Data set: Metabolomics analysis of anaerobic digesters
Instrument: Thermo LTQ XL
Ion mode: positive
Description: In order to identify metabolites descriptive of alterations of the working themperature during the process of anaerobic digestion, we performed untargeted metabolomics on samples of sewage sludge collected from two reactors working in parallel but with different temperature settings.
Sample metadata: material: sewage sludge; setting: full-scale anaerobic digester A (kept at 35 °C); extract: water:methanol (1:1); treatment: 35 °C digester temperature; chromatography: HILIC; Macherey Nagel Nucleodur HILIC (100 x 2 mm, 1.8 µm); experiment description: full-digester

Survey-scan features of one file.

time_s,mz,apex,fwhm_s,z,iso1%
630,122.964,1.6e4,17,-,-
630,82.945,1.5e4,6,-,-
631,529.078,1.1e5,13,-,-
631,261.081,4.4e4,8,-,-
631,625.153,3.3e4,7,-,-
632,447.076,3.0e5,12,1,12
632,369.013,4.9e4,10,-,-
632,262.085,2.5e4,12,-,-
632,186.998,3.1e5,4,-,-
632,451.018,2.0e4,10,-,-
633,80.948,1.0e5,11,-,-
633,611.082,8.0e4,11,-,-
633,530.081,2.6e4,8,-,-
633,90.976,2.4e4,19,-,-
633,268.973,2.3e4,3,-,-
634,104.986,9.3e4,3,-,-
634,269.007,6.6e4,7,-,-
634,254.983,3.3e4,28,-,-
634,65.012,3.1e4,26,-,-
634,121.974,2.0e4,12,-,-
635,268.988,4.7e4,9,-,-
635,194.715,1.9e4,42,-,-
635,106.971,1.6e4,6,-,-
636,88.075,5.9e4,10,-,-
636,269.126,2.7e4,25,-,-
637,186.991,2.1e5,12,-,-
637,104.989,1.9e5,9,-,-
637,105.023,9.9e4,10,-,-
637,104.961,9.6e4,10,-,-
637,186.987,7.7e4,20,-,-
637,693.086,4.2e4,17,-,-
637,64.001,3.4e4,59,-,-
637,391.103,3.4e4,30,-,-
638,271.002,8.5e4,26,-,-
638,353.005,4.6e4,25,-,-
638,186.975,3.0e4,29,-,-
638,99.360,1.7e4,5,-,-
639,679.015,1.3e5,23,-,-
639,268.991,1.1e5,14,-,-
639,761.019,6.0e4,14,-,-
639,268.975,4.5e4,6,-,-
639,351.011,3.5e4,23,-,-
639,172.979,2.3e4,7,-,-
639,414.077,2.2e4,17,-,-
639,106.996,8.0e4,23,-,-
639,186.975,3.2e4,10,-,-
639,330.060,2.8e4,23,-,-
639,350.990,2.7e4,10,-,-
639,311.096,1.4e4,7,-,-
640,186.988,9.1e4,18,-,-
640,104.961,8.6e4,4,-,-
640,598.014,4.8e4,21,-,-
640,186.973,2.7e4,10,-,-
640,188.001,2.7e4,17,-,-
640,268.870,2.5e4,23,-,-
641,104.976,8.4e4,6,-,-
641,516.010,7.7e4,23,-,-
641,187.004,7.6e4,15,-,-
641,268.978,4.8e4,19,-,-
641,61.310,2.5e4,49,-,-
641,66.149,2.1e4,74,-,-
641,147.022,2.0e4,10,-,-
641,495.085,1.8e4,6,-,-
642,269.013,4.8e4,21,-,-
642,187.069,4.2e4,28,-,-
642,187.032,4.1e4,26,-,-
642,413.085,3.8e4,14,-,-
642,167.017,2.0e4,9,-,-
643,187.000,1.6e5,12,-,-
643,268.991,1.3e5,10,-,-
643,269.006,9.3e4,19,-,-
643,186.985,6.6e4,23,-,-
643,268.982,4.8e4,10,-,-
643,435.009,2.9e4,16,-,-
644,80.948,1.2e5,7,-,-
644,82.945,2.8e4,22,-,-
644,374.963,2.4e4,22,-,-
644,428.055,2.1e4,12,-,-
645,244.954,1.1e5,58,-,-
645,82.026,1.0e5,26,-,-
645,246.951,3.6e4,37,-,-
645,543.982,2.7e4,16,-,-
645,406.072,2.3e4,7,-,-
645,325.069,1.9e4,10,-,-
646,597.010,3.1e5,23,-,-
646,352.005,2.1e5,29,-,-
646,434.008,1.5e5,23,-,-
646,162.950,5.6e4,56,-,-
646,128.953,4.0e4,55,-,-
646,584.983,2.8e4,7,-,-
646,371.079,2.4e4,12,-,-
646,172.979,2.1e4,10,-,-
646,762.021,1.7e4,8,-,-
646,187.001,5.8e4,10,-,-
646,408.960,4.5e4,14,-,-
646,187.017,1.5e4,6,-,-
647,187.008,5.7e4,11,-,-
648,269.019,2.3e4,7,-,-
648,164.029,1.8e4,8,-,-
649,186.976,4.0e4,7,-,-
649,435.010,2.9e4,15,-,-
650,186.992,3.0e5,4,-,-
650,186.991,2.1e5,15,-,-
650,188.999,9.3e4,31,-,-
650,326.957,4.9e4,24,-,-
650,165.010,3.2e4,24,-,-
651,82.945,2.8e4,6,-,-
651,269.015,2.6e4,24,-,-
651,572.966,1.6e4,13,-,-
652,105.007,1.1e5,10,-,-
652,328.926,1.0e5,17,-,-
652,104.997,1.0e5,20,-,-
652,574.935,2.4e4,9,-,-
652,443.629,2.0e4,9,-,-
652,75.085,1.3e4,5,-,-
652,246.924,1.5e5,16,-,-
652,492.932,4.2e4,13,-,-
652,419.277,1.5e4,6,-,-
653,142.938,2.5e5,15,-,-
653,410.930,5.4e4,15,-,-
653,82.945,3.5e4,11,-,-
653,414.077,2.8e4,8,-,-
653,453.634,2.1e4,5,-,-
654,164.920,3.3e5,13,-,-
654,450.651,5.7e4,8,-,-
654,187.011,2.3e4,14,-,-
654,543.982,2.1e4,9,-,-
654,444.129,1.6e4,7,-,-
655,331.081,5.7e4,15,-,-
655,656.937,2.3e4,7,-,-
655,432.980,1.9e4,9,-,-
655,106.971,1.7e4,40,-,-
656,105.007,7.4e4,12,-,-
656,106.996,3.7e4,28,-,-
656,187.008,2.8e4,10,-,-
657,82.026,7.7e4,24,-,-
657,530.981,2.1e4,15,-,-
657,258.131,2.0e4,10,-,-
657,311.095,1.9e4,10,-,-
657,187.012,1.7e4,7,-,-
657,105.039,1.4e4,7,-,-
657,186.968,1.3e4,6,-,-
658,287.117,9.2e4,22,-,-
658,269.011,4.0e4,12,-,-
658,308.089,3.4e4,10,-,-
658,269.008,3.2e4,10,-,-
659,65.012,2.1e4,30,-,-
659,490.962,1.8e4,23,-,-
659,186.977,2.7e4,14,-,-
659,180.894,1.5e4,12,-,-
660,594.203,5.4e4,10,-,-
660,392.095,2.6e4,28,-,-
660,286.970,1.7e4,10,-,-
661,59.060,2.7e5,12,-,-
661,226.988,5.6e4,60,-,-
661,292.959,4.4e4,50,-,-
661,448.978,4.1e4,15,-,-
661,463.625,3.2e4,21,2,47
661,451.648,2.6e4,17,-,-
661,590.993,1.5e4,6,-,-
662,164.029,2.5e4,8,-,-
664,308.087,3.4e4,25,-,-
664,62.981,3.0e4,25,-,-
664,164.947,2.5e4,27,-,-
664,426.989,2.3e4,10,-,-
664,165.009,2.2e4,10,-,-
665,79.989,2.4e5,13,-,-
665,287.116,1.2e5,9,-,-
665,450.649,1.1e5,38,2,48
665,419.277,1.8e4,6,-,-
666,93.809,1.8e4,38,-,-
667,443.628,2.6e4,18,-,-
667,311.094,2.2e4,23,-,-
668,576.085,5.2e4,45,-,-
668,268.975,2.7e4,15,-,-
668,286.122,2.0e4,11,-,-
668,496.080,1.7e4,5,-,-
668,586.182,1.6e4,8,-,-
669,331.081,8.8e4,38,-,-
669,447.075,1.7e4,4,-,-
671,464.126,2.3e4,26,-,-
671,99.360,1.6e4,27,-,-
671,364.091,1.6e4,12,-,-
672,287.116,1.3e5,6,-,-
672,104.989,1.1e5,11,-,-
672,508.990,2.3e4,31,-,-
672,121.974,2.0e4,43,-,-
672,262.091,1.4e4,6,-,-
672,80.948,1.3e5,45,-,-
672,286.119,5.4e4,9,-,-
672,186.979,2.1e4,9,-,-
672,173.788,1.9e4,19,-,-
672,320.094,1.7e4,24,-,-
673,344.984,7.9e4,72,-,-
673,82.945,4.8e4,15,-,-
673,62.981,2.8e4,6,-,-
673,347.032,2.4e4,9,-,-
674,426.987,3.8e4,20,-,-
675,412.081,3.3e5,59,-,-
675,414.076,3.3e4,4,-,-
